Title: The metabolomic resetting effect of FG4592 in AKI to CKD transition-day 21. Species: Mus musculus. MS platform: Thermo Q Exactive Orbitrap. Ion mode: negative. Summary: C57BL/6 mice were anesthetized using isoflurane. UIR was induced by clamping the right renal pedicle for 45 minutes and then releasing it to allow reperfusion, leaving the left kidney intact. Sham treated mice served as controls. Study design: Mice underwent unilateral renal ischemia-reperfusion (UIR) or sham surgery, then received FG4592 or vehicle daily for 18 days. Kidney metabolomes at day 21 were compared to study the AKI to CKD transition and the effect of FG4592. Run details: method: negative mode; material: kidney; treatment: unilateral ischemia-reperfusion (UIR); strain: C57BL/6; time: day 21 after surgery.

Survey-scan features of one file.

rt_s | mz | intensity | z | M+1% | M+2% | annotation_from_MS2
518 | 101.023 | 1.3e6 | - | - | - |
519 | 149.993 | 3.0e6 | - | - | - |
522 | 134.893 | 1.5e6 | - | - | - |
523 | 149.993 | 2.8e6 | - | - | - |
525 | 89.023 | 2.3e6 | - | - | - |
527 | 149.993 | 2.9e6 | - | - | - |
527 | 134.893 | 1.5e6 | - | - | - |
528 | 369.229 | 3.0e6 | 1 | 22 | - | 6-keto-PGF1a, C20H34O6 [M-H]-
530 | 341.074 | 1.6e6 | 1 | 12 | 31 |
530 | 305.097 | 1.5e6 | 1 | 13 | - |
530 | 351.103 | 1.1e6 | 1 | 15 | - |
530 | 368.093 | 1.1e6 | 1 | 14 | - |
531 | 149.993 | 3.0e6 | - | - | - |
531 | 128.034 | 2.4e6 | - | - | - |
531 | 130.086 | 1.7e6 | - | - | - | C6H12NO2-
534 | 149.993 | 2.8e6 | - | - | - |
539 | 89.023 | 2.3e6 | - | - | - |
539 | 103.039 | 2.3e6 | - | - | - | C4H7O3-
542 | 128.034 | 2.3e6 | - | - | - |
547 | 149.993 | 3.0e6 | - | - | - |
547 | 89.023 | 2.0e6 | - | - | - |
548 | 321.044 | 3.1e6 | 1 | 17 | 4 | C15H13O6S-
548 | 128.034 | 2.4e6 | - | - | - |
548 | 164.071 | 8.7e5 | - | - | - | C9H10NO2-
555 | 149.993 | 2.9e6 | - | - | - |
557 | 149.993 | 2.9e6 | - | - | - |
557 | 164.071 | 9.0e5 | - | - | - | C9H10NO2-
561 | 89.023 | 2.2e6 | - | - | - |
561 | 149.993 | 3.1e6 | - | - | - |
561 | 128.034 | 2.4e6 | - | - | - | C5H6NO3-
564 | 164.071 | 9.1e5 | - | - | - |
567 | 128.034 | 2.4e6 | - | - | - | C5H6NO3-
568 | 141.923 | 8.5e5 | - | - | - |
572 | 128.034 | 2.5e6 | - | - | - | C5H6NO3-
572 | 226.994 | 2.2e6 | 1 | 9 | 1 |
573 | 101.023 | 1.4e6 | - | - | - |
573 | 149.993 | 3.0e6 | - | - | - |
573 | 89.023 | 2.3e6 | - | - | - |
573 | 130.086 | 1.8e6 | - | - | - | C6H12NO2-
573 | 164.071 | 9.9e5 | - | - | - | C9H10NO2-
575 | 353.034 | 9.4e5 | 1 | 16 | 5 |
576 | 141.923 | 9.5e5 | - | - | - |
577 | 377.071 | 8.6e5 | 1 | 21 | 4 |
579 | 141.923 | 9.7e5 | - | - | - |
579 | 134.893 | 2.2e6 | - | - | - |
581 | 164.071 | 9.8e5 | - | - | - | C9H10NO2-
582 | 149.993 | 3.2e6 | - | - | - |
582 | 116.927 | 1.4e6 | - | - | - |
585 | 89.023 | 2.1e6 | - | - | - |
587 | 149.993 | 3.2e6 | - | - | - |
587 | 116.927 | 1.4e6 | - | - | - |
588 | 141.923 | 1.1e6 | - | - | - |
590 | 128.034 | 2.5e6 | - | - | - |
590 | 130.086 | 1.8e6 | - | - | - | C6H12NO2-
591 | 144.044 | 1.1e6 | - | - | - |
591 | 134.893 | 1.8e6 | - | - | - |
591 | 101.023 | 1.5e6 | - | - | - |
593 | 383.212 | 1.5e6 | 1 | 19 | 3 |
595 | 128.034 | 2.5e6 | - | - | - |
596 | 181.071 | 1.2e6 | - | - | - | C6H14O6 [M-H]-
599 | 149.993 | 2.9e6 | - | - | - |
600 | 130.086 | 1.8e6 | - | - | - | C6H12NO2-
603 | 181.071 | 1.2e6 | - | - | - |
603 | 149.993 | 3.0e6 | - | - | - |
604 | 134.893 | 8.6e5 | - | - | - |
606 | 353.234 | 2.1e6 | 1 | 22 | - |
607 | 164.071 | 1.1e6 | - | - | - | Phenylalanine, C9H11NO2 [M-H]-
607 | 149.993 | 3.0e6 | - | - | - |
608 | 128.034 | 2.5e6 | - | - | - |
609 | 141.923 | 9.5e5 | - | - | - |
611 | 141.923 | 1.1e6 | - | - | - |
613 | 130.086 | 1.8e6 | - | - | - | C6H12NO2-
613 | 351.218 | 1.0e6 | - | - | - |
615 | 116.927 | 1.7e6 | - | - | - |
615 | 149.993 | 3.5e6 | - | - | - |
615 | 138.018 | 1.0e6 | 1 | 7 | - |
616 | 101.023 | 1.6e6 | - | - | - |
616 | 164.071 | 1.2e6 | - | - | - |
617 | 128.034 | 2.6e6 | - | - | - |
617 | 287.045 | 1.6e6 | - | - | - |
617 | 333.051 | 1.5e6 | 1 | 14 | 9 |
617 | 350.041 | 1.5e6 | 1 | 16 | 9 |
618 | 599.256 | 2.9e6 | 2 | 66 | - |
618 | 323.022 | 2.3e6 | - | - | - |
618 | 325.019 | 1.0e6 | - | - | - |
619 | 134.894 | 2.6e6 | - | - | - |
623 | 149.993 | 3.6e6 | - | - | - |
623 | 253.051 | 3.4e6 | 1 | 16 | - |
623 | 141.923 | 1.3e6 | - | - | - |
630 | 136.890 | 9.8e5 | - | - | - |
632 | 101.023 | 1.5e6 | - | - | - |
634 | 149.993 | 3.9e6 | - | - | - |
634 | 134.893 | 4.1e6 | - | - | - |
634 | 128.034 | 2.6e6 | - | - | - |
634 | 141.923 | 1.4e6 | - | - | - |
634 | 136.890 | 1.3e6 | - | - | - |
638 | 209.085 | 4.1e7 | 1 | 9 | 4 |
641 | 141.923 | 1.4e6 | - | - | - |
643 | 128.034 | 2.5e6 | - | - | - |
643 | 181.071 | 1.5e6 | - | - | - | C6H14O6 [M-H]-
643 | 164.071 | 1.3e6 | - | - | - | Phenylalanine, C9H11NO2 [M-H]-
643 | 116.070 | 8.9e5 | - | - | - |
643 | 116.927 | 2.1e6 | - | - | - |
643 | 101.023 | 1.5e6 | - | - | - |
644 | 149.993 | 3.6e6 | - | - | - |
646 | 233.085 | 1.9e6 | 1 | 12 | 5 |
646 | 136.890 | 1.2e6 | - | - | - |
647 | 149.993 | 3.9e6 | - | - | - |
647 | 134.893 | 3.8e6 | - | - | - |
647 | 141.923 | 1.4e6 | - | - | - |
648 | 128.034 | 2.6e6 | - | - | - |
649 | 116.927 | 2.2e6 | - | - | - |
652 | 136.890 | 1.3e6 | - | - | - |
653 | 128.034 | 2.5e6 | - | - | - |
653 | 164.071 | 1.2e6 | - | - | - |
654 | 89.023 | 1.9e6 | - | - | - |
654 | 141.923 | 1.5e6 | - | - | - |
655 | 130.086 | 2.0e6 | - | - | - | C6H12NO2-
656 | 136.890 | 1.4e6 | - | - | - |
657 | 149.993 | 3.9e6 | - | - | - |
657 | 141.923 | 1.5e6 | - | - | - |
658 | 194.905 | 3.1e6 | - | - | - |
658 | 383.212 | 1.1e6 | 1 | 18 | - |
659 | 598.248 | 1.3e7 | 2 | 61 | - |
659 | 164.071 | 1.3e6 | - | - | - |
661 | 149.993 | 4.1e6 | - | - | - |
661 | 128.034 | 2.6e6 | - | - | - |
662 | 141.923 | 1.6e6 | - | - | - |
662 | 101.023 | 1.6e6 | - | - | - |
664 | 149.993 | 4.0e6 | - | - | - |
664 | 164.071 | 1.3e6 | - | - | - |
667 | 116.927 | 2.5e6 | - | - | - |
667 | 112.984 | 8.5e5 | - | - | - |
668 | 149.993 | 4.2e6 | - | - | - |
668 | 101.023 | 1.7e6 | - | - | - |
670 | 89.023 | 1.7e6 | - | - | - |
670 | 141.923 | 1.6e6 | - | - | - |
671 | 134.893 | 5.0e6 | - | - | - |
673 | 130.086 | 2.0e6 | - | - | - |
673 | 164.071 | 1.4e6 | - | - | - | Phenylalanine, C9H11NO2 [M-H]-
673 | 128.034 | 2.7e6 | - | - | - |
674 | 101.023 | 1.6e6 | - | - | - |
675 | 89.023 | 1.7e6 | - | - | - |
675 | 293.177 | 8.8e5 | 1 | 19 | - |
676 | 136.890 | 1.5e6 | - | - | - |
677 | 255.073 | 5.8e6 | 1 | 4 | 7 |
677 | 149.993 | 4.6e6 | - | - | - |
677 | 116.927 | 2.7e6 | - | - | - |
677 | 141.923 | 1.6e6 | - | - | - |
677 | 130.086 | 2.0e6 | - | - | - |
682 | 128.034 | 2.7e6 | - | - | - |
683 | 223.101 | 4.2e6 | 1 | 9 | 4 |
684 | 253.112 | 2.3e7 | 1 | 11 | 4 |
685 | 149.993 | 4.2e6 | - | - | - |
685 | 128.034 | 2.7e6 | - | - | - |
686 | 164.071 | 1.5e6 | - | - | - |
687 | 235.101 | 7.6e6 | 1 | 10 | 4 |
688 | 130.086 | 1.9e6 | - | - | - | C6H12NO2-
688 | 101.023 | 1.6e6 | - | - | - |
689 | 598.248 | 6.0e6 | 2 | 63 | - |
690 | 141.923 | 1.6e6 | - | - | - |
690 | 116.070 | 9.4e5 | - | - | - |
691 | 367.217 | 1.9e7 | 1 | 19 | 4 |
691 | 130.086 | 2.1e6 | - | - | - |
691 | 136.890 | 1.3e6 | - | - | - |
692 | 269.046 | 1.2e6 | 1 | 17 | - |
693 | 134.893 | 4.5e6 | - | - | - |
693 | 385.224 | 9.4e5 | 1 | 22 | - | C20H33O7-
696 | 235.101 | 5.4e6 | 1 | 10 | 4 |
696 | 149.993 | 4.9e6 | - | - | - |
696 | 109.003 | 1.3e6 | - | - | - |
696 | 164.071 | 1.4e6 | - | - | - | Phenylalanine, C9H11NO2 [M-H]-
697 | 89.023 | 1.6e6 | - | - | - |
701 | 259.101 | 4.6e6 | 1 | 13 | 5 |
701 | 194.905 | 5.6e6 | - | - | - |
701 | 195.905 | 8.4e5 | 1 | 11 | 4 |
702 | 620.261 | 6.3e7 | 2 | 64 | - |
702 | 643.264 | 4.0e6 | 2 | 63 | - |
705 | 136.890 | 2.0e6 | - | - | - |
707 | 164.071 | 1.4e6 | - | - | - | Phenylalanine, C9H11NO2 [M-H]-
708 | 101.023 | 1.7e6 | - | - | - |
709 | 89.023 | 1.5e6 | - | - | - |
709 | 447.135 | 8.8e5 | 1 | 24 | - |
710 | 134.893 | 7.1e6 | - | - | - |
710 | 149.993 | 5.7e6 | - | - | - |
710 | 141.923 | 2.1e6 | - | - | - |
712 | 128.034 | 2.6e6 | - | - | - |
713 | 141.923 | 2.2e6 | - | - | - |
714 | 149.993 | 5.7e6 | - | - | - |
715 | 164.071 | 1.6e6 | - | - | - | Phenylalanine, C9H11NO2 [M-H]-
717 | 141.923 | 2.3e6 | - | - | - |
719 | 149.993 | 6.3e6 | - | - | - |
719 | 136.890 | 2.4e6 | - | - | - |
719 | 101.023 | 1.8e6 | - | - | - |
719 | 134.893 | 7.6e6 | - | - | - |
719 | 237.117 | 2.1e6 | 1 | 10 | 4 |
721 | 381.232 | 1.2e6 | - | - | - |
723 | 149.993 | 6.5e6 | - | - | - |
723 | 141.922 | 2.6e6 | - | - | - |
724 | 134.893 | 7.9e6 | - | - | - |
724 | 130.086 | 2.3e6 | - | - | - | C6H12NO2-
724 | 135.893 | 9.6e5 | - | - | - |
724 | 181.071 | 1.9e6 | - | - | - | C6H14O6 [M-H]-
727 | 141.923 | 2.6e6 | - | - | - |
727 | 136.890 | 2.6e6 | - | - | - |
727 | 181.071 | 2.1e6 | - | - | - |
728 | 134.893 | 8.4e6 | - | - | - |
728 | 128.034 | 2.8e6 | - | - | - | C5H6NO3-
728 | 101.023 | 1.9e6 | - | - | - |
728 | 135.893 | 9.6e5 | - | - | - |
728 | 112.984 | 9.0e5 | - | - | - |
728 | 161.044 | 8.7e5 | - | - | - |
729 | 149.993 | 6.4e6 | - | - | - |
729 | 141.922 | 2.5e6 | 1 | 2 | 1 |
729 | 89.023 | 1.3e6 | - | - | - |
730 | 261.117 | 1.7e6 | 1 | 14 | - |
732 | 590.250 | 4.6e7 | 2 | 63 | - |
732 | 613.253 | 1.4e6 | 2 | 66 | - |
732 | 216.853 | 1.0e6 | - | - | - |
736 | 136.890 | 2.8e6 | - | - | - |
736 | 128.034 | 2.6e6 | - | - | - |
738 | 134.893 | 8.7e6 | - | - | - |
738 | 149.993 | 7.2e6 | - | - | - |
738 | 141.922 | 2.8e6 | - | - | - |
739 | 164.071 | 1.8e6 | - | - | - | Phenylalanine, C9H11NO2 [M-H]-
741 | 181.071 | 2.0e6 | - | - | - | C6H14O6 [M-H]-
742 | 277.145 | 1.2e7 | 1 | 17 | 2 |
742 | 130.086 | 2.5e6 | - | - | - |
742 | 116.070 | 1.1e6 | - | - | - |
745 | 135.893 | 1.1e6 | - | - | - |
747 | 136.890 | 3.0e6 | - | - | - |
747 | 591.258 | 1.0e6 | 2 | 49 | - |
748 | 164.071 | 1.9e6 | - | - | - |
750 | 421.308 | 8.9e5 | 1 | 27 | - |
753 | 134.893 | 9.5e6 | - | - | - |
757 | 149.993 | 8.0e6 | - | - | - |
757 | 141.923 | 2.9e6 | - | - | - |
757 | 130.086 | 2.6e6 | - | - | - | C6H12NO2-
761 | 128.034 | 2.7e6 | - | - | - |
762 | 141.922 | 3.0e6 | - | - | - |
762 | 436.284 | 1.6e6 | 1 | 23 | 5 |
763 | 193.086 | 1.7e6 | 1 | 15 | - |
765 | 101.023 | 1.9e6 | - | - | - |
766 | 134.893 | 8.3e6 | - | - | - |
766 | 130.086 | 2.7e6 | - | - | - |
766 | 128.034 | 2.4e6 | - | - | - | C5H6NO3-
766 | 164.071 | 2.3e6 | - | - | - |
766 | 630.389 | 1.7e6 | - | - | - |
766 | 116.070 | 1.2e6 | - | - | - |
766 | 114.055 | 9.6e5 | - | - | - |
768 | 265.148 | 3.9e6 | - | - | - |
768 | 520.269 | 1.1e6 | - | - | - | LPS 18:2, C24H44NO9P [M-H]-
768 | 297.153 | 1.0e6 | 1 | 14 | - |
768 | 135.893 | 9.7e5 | - | - | - |
769 | 619.290 | 7.4e6 | 1 | 32 | 6 | C29H48O12P-
769 | 544.269 | 4.7e6 | 1 | 27 | 5 |
769 | 239.060 | 2.1e6 | - | - | - |
771 | 540.332 | 2.2e7 | 1 | 27 | 5 |
771 | 329.249 | 1.8e6 | 1 | 24 | 3 |
771 | 566.347 | 9.3e5 | 1 | 31 | - | C26H52NO7P [M+HCOO]-
772 | 134.046 | 8.3e5 | - | - | - | C5H4N5-
774 | 130.086 | 2.9e6 | - | - | - | C6H12NO2-
775 | 619.290 | 8.9e6 | 1 | 31 | 6 |
775 | 568.269 | 2.7e6 | 1 | 31 | - |
775 | 520.269 | 1.4e6 | 1 | 28 | - |
775 | 643.290 | 9.8e5 | 1 | 32 | - |
775 | 114.055 | 8.8e5 | - | - | - |
777 | 544.269 | 5.6e6 | 1 | 30 | 6 |
780 | 149.993 | 9.5e6 | - | - | - |
780 | 109.003 | 2.4e6 | - | - | - |
783 | 279.197 | 1.5e7 | 1 | 18 | - |
785 | 181.071 | 2.5e6 | - | - | - | C6H14O6 [M-H]-
785 | 498.356 | 2.2e6 | - | - | - | C26H48N3O6-
785 | 369.206 | 1.1e6 | 1 | 23 | 44 |
785 | 135.030 | 1.0e6 | - | - | - | C5H3N4O-
786 | 379.235 | 3.7e7 | 1 | 24 | 5 |
786 | 333.229 | 1.4e7 | 1 | 18 | 6 |
786 | 571.290 | 7.3e6 | 1 | 26 | - |
786 | 507.273 | 5.7e6 | 1 | 27 | - |
786 | 311.169 | 4.9e6 | 1 | 18 | 4 |
786 | 655.200 | 1.3e6 | - | - | - |
786 | 667.466 | 1.2e6 | 1 | 54 | 27 |
788 | 496.269 | 3.7e6 | 1 | 24 | - |
788 | 532.277 | 1.0e6 | - | - | - |
789 | 101.023 | 1.9e6 | - | - | - |
791 | 555.274 | 1.4e7 | 1 | 29 | - | C28H44O9P-
791 | 522.285 | 2.3e6 | 1 | 26 | - | C24H45NO9P-
792 | 507.274 | 5.4e6 | 1 | 27 | 6 |
792 | 531.274 | 3.7e6 | - | - | - |
794 | 135.893 | 1.8e6 | - | - | - |
794 | 135.030 | 1.1e6 | - | - | - |
794 | 459.204 | 1.0e6 | - | - | - |
795 | 149.993 | 1.1e7 | - | - | - |
795 | 136.890 | 7.5e6 | - | - | - |
795 | 130.086 | 2.9e6 | - | - | - | C6H12NO2-
795 | 164.071 | 2.6e6 | - | - | - | Phenylalanine, C9H11NO2 [M-H]-
795 | 395.244 | 1.1e6 | - | - | - |
797 | 134.893 | 2.4e7 | - | - | - |
797 | 128.034 | 2.4e6 | - | - | - | C5H6NO3-
797 | 597.306 | 2.1e6 | 1 | 30 | - | C27H50O12P-
799 | 141.922 | 3.9e6 | - | - | - |
799 | 181.071 | 3.0e6 | - | - | - | C6H14O6 [M-H]-
799 | 191.107 | 2.8e6 | 1 | 10 | - |
799 | 116.070 | 1.3e6 | - | - | - |
799 | 462.300 | 1.1e6 | 1 | 26 | - |
799 | 359.085 | 1.0e6 | 1 | 24 | 12 |
799 | 137.890 | 8.8e5 | - | - | - |
799 | 572.300 | 8.7e5 | - | - | - |
800 | 522.285 | 3.3e6 | 1 | 25 | - |
800 | 405.090 | 1.8e6 | 1 | 24 | 14 |
802 | 267.114 | 3.3e6 | - | - | - |
802 | 353.201 | 2.2e6 | - | - | - |
802 | 515.086 | 9.2e5 | 1 | 37 | 54 |
803 | 134.893 | 3.0e7 | - | - | - |
803 | 429.196 | 1.6e7 | 1 | 28 | - |
803 | 136.890 | 9.9e6 | - | - | - |
803 | 116.927 | 7.8e6 | - | - | - |
803 | 115.919 | 5.1e6 | - | - | - |
803 | 365.247 | 4.2e6 | 1 | 21 | 55 |
803 | 135.893 | 3.4e6 | 1 | 6 | - |
803 | 437.108 | 3.4e6 | 1 | 24 | 45 |
803 | 132.899 | 1.4e6 | - | - | - |
803 | 144.922 | 1.4e6 | - | - | - |
803 | 667.534 | 9.2e5 | 1 | 29 | 12 |
803 | 99.924 | 8.5e5 | - | - | - |
803 | 497.075 | 8.5e5 | 1 | 35 | 50 |
805 | 375.276 | 1.8e7 | 1 | 22 | - |
805 | 325.185 | 1.4e7 | 1 | 19 | 4 |
805 | 128.034 | 2.5e6 | - | - | - | C5H6NO3-
805 | 117.927 | 9.0e5 | 1 | 10 | - |
806 | 566.347 | 5.3e6 | 1 | 32 | - | C27H53NO9P-
806 | 483.274 | 4.2e6 | 1 | 24 | - |
806 | 293.180 | 3.6e6 | - | - | - |
806 | 557.289 | 3.5e6 | 1 | 29 | - |
806 | 114.055 | 1.4e6 | - | - | - |
806 | 135.970 | 1.0e6 | - | - | - |
806 | 572.300 | 9.2e5 | 1 | 30 | - |
806 | 384.255 | 8.4e5 | - | - | - |
808 | 149.993 | 1.2e7 | - | - | - |
808 | 420.251 | 7.5e6 | - | - | - |
808 | 141.922 | 4.2e6 | - | - | - |
808 | 136.998 | 9.4e5 | - | - | - |
809 | 421.227 | 4.6e6 | - | - | - |
809 | 509.289 | 4.1e6 | 1 | 26 | 4 |
809 | 360.255 | 1.0e6 | - | - | - |
812 | 447.137 | 5.7e6 | 1 | 26 | 13 |
812 | 136.890 | 4.8e6 | - | - | - |
812 | 568.363 | 4.6e6 | 1 | 31 | 6 | C26H54NO7P [M+HCOO]-
812 | 130.086 | 3.1e6 | - | - | - | C6H12NO2-
812 | 401.131 | 2.1e6 | 1 | 26 | 14 |
812 | 464.127 | 1.5e6 | - | - | - |
812 | 355.265 | 8.5e5 | 1 | 30 | - |
814 | 459.203 | 1.5e7 | 1 | 28 | 5 |
814 | 281.213 | 2.1e6 | - | - | - |
815 | 485.283 | 6.1e6 | 1 | 28 | - |
815 | 559.305 | 2.7e6 | 1 | 30 | - |
817 | 599.321 | 3.9e6 | 1 | 31 | 6 | LPI 18:0, C27H53O12P [M-H]-
822 | 149.993 | 1.2e7 | - | - | - |
822 | 134.893 | 6.1e6 | - | - | - |
822 | 339.200 | 6.1e6 | 1 | 18 | 4 |
822 | 524.300 | 2.4e6 | 1 | 25 | - |
822 | 136.998 | 9.5e5 | - | - | - |
822 | 512.300 | 8.7e5 | - | - | - | LPC 14:0, C22H46NO7P [M+HCOO]-
823 | 128.034 | 2.3e6 | - | - | - |
823 | 653.303 | 1.5e6 | - | - | - |
823 | 114.055 | 1.5e6 | - | - | - |
825 | 164.071 | 2.3e6 | - | - | - | Phenylalanine, C9H11NO2 [M-H]-
826 | 599.321 | 5.5e7 | 1 | 31 | 7 |
826 | 662.333 | 8.5e5 | 1 | 33 | - |
828 | 114.055 | 1.3e6 | - | - | - |
829 | 305.249 | 8.7e6 | 1 | 20 | 3 |
829 | 317.212 | 4.9e6 | 1 | 23 | - |
829 | 450.263 | 1.1e6 | - | - | - |
831 | 134.893 | 6.4e6 | - | - | - |
831 | 459.203 | 2.6e6 | 1 | 31 | 5 |
832 | 524.300 | 2.8e7 | 1 | 27 | 5 |
832 | 114.055 | 1.5e6 | - | - | - |
832 | 271.228 | 8.7e5 | 1 | 21 | - | C16H31O3-
834 | 149.993 | 1.4e7 | - | - | - |
834 | 473.283 | 1.2e7 | 1 | 31 | - |
834 | 391.226 | 2.5e6 | - | - | - |
835 | 524.280 | 6.7e6 | 1 | 29 | - |
839 | 491.342 | 2.1e7 | 1 | 39 | 10 |
839 | 500.279 | 1.6e7 | 1 | 26 | - |
839 | 377.273 | 1.4e7 | 1 | 22 | 3 |
839 | 109.003 | 3.2e6 | - | - | - |
839 | 836.583 | 1.6e6 | 1 | 60 | 15 |
839 | 766.541 | 1.5e6 | 1 | 47 | - |
839 | 480.310 | 1.3e6 | 1 | 25 | - |
839 | 136.998 | 1.0e6 | 1 | 8 | - |
839 | 537.348 | 9.7e5 | 1 | 42 | - |
839 | 150.997 | 8.5e5 | - | - | - |
840 | 369.159 | 1.3e6 | 1 | 20 | 11 |
